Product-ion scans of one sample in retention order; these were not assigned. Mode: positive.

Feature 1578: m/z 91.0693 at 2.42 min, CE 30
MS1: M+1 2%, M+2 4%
mass	65.039	91.069
Abundance	2.6	100.0

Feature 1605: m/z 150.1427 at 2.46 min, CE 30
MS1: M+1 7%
mass	60.081	91.069	150.143
Abundance	8.0	100.0	27.1

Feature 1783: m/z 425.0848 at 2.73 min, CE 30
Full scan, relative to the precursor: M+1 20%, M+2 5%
mass	55.011	140.071	184.074	407.211	425.084
Abundance	2.1	2.2	2.8	2.5	100.0

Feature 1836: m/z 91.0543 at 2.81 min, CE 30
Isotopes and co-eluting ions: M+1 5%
mass	65.039	91.054
Abundance	16.2	100.0

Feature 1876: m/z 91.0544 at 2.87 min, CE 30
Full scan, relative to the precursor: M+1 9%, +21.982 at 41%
mass	65.039	91.054
Abundance	14.4	100.0

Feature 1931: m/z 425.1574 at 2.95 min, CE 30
mass	52.940	65.941	184.073	215.027	303.916	304.209	425.157
Abundance	1.0	1.0	4.7	2.0	1.2	1.8	100.0

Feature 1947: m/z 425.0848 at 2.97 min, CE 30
mass	184.073	213.752	263.031	425.086
Abundance	25.3	30.2	4.8	100.0

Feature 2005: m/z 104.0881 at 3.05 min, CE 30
mass	58.065	60.081
Abundance	7.4	100.0

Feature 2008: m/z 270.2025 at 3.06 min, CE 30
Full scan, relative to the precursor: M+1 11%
mass	104.107
Abundance	100.0

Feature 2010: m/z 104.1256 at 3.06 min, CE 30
mass	58.065	60.081
Abundance	8.7	100.0

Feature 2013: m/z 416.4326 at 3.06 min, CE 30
mass	63.159	66.195	76.804	76.824	128.990	178.074	224.585	378.778
Abundance	69.1	68.0	80.4	81.8	82.0	76.0	83.5	100.0

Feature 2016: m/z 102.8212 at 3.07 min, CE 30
mass	52.675	69.181	83.056
Abundance	94.3	89.7	100.0

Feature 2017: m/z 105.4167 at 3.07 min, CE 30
mass	58.065	59.069	60.081	61.084
Abundance	5.5	8.7	68.4	100.0

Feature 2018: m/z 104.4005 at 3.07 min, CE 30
mass	58.065	60.081
Abundance	9.2	100.0

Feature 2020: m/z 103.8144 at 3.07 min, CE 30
mass	58.065	59.073	60.081
Abundance	8.5	3.1	100.0

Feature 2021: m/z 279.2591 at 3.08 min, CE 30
mass	104.107	113.164
Abundance	97.2	100.0

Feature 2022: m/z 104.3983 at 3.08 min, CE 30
mass	58.065	59.073	60.081
Abundance	8.8	3.2	100.0

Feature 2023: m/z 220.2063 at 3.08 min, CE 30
mass	90.055	130.886	142.004
Abundance	100.0	89.2	89.4

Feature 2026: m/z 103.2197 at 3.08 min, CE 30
mass	58.065	60.081
Abundance	7.5	100.0

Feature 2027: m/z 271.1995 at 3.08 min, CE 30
mass	104.107	105.111
Abundance	100.0	83.5

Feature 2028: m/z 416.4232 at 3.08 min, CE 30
mass	57.792	67.887	118.114	195.631	317.141
Abundance	80.5	87.9	76.5	84.8	100.0

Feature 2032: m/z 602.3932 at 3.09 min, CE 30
mass	104.107	217.215	270.203
Abundance	100.0	4.3	7.6

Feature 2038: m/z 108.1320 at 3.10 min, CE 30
mass	58.065	60.081	61.087	108.132
Abundance	1.7	11.6	7.7	100.0

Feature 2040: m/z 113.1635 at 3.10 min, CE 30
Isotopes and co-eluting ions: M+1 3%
mass	66.116	69.137	113.163
Abundance	1.0	24.4	100.0

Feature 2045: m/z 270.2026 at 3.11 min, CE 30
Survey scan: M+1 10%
mass	104.107
Abundance	100.0

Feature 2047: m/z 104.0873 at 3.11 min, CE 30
mass	58.065	60.081
Abundance	8.5	100.0

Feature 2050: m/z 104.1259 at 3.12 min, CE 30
mass	58.065	60.081
Abundance	8.4	100.0

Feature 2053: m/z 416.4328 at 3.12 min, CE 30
mass	64.642	83.737	84.368	111.676	121.610	135.950	296.740
Abundance	84.5	93.4	91.4	100.0	89.0	86.5	96.5

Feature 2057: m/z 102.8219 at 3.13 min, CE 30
mass	55.055	61.011
Abundance	5.3	100.0

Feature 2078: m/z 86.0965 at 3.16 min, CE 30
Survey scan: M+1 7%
mass	69.070	86.096
Abundance	6.8	100.0

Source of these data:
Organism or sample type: Arabidopsis thaliana
Instrument: Thermo Q Exactive HF hybrid Orbitrap
Run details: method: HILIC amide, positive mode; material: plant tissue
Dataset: Arabidopsis Nit1 knockout metabolomics
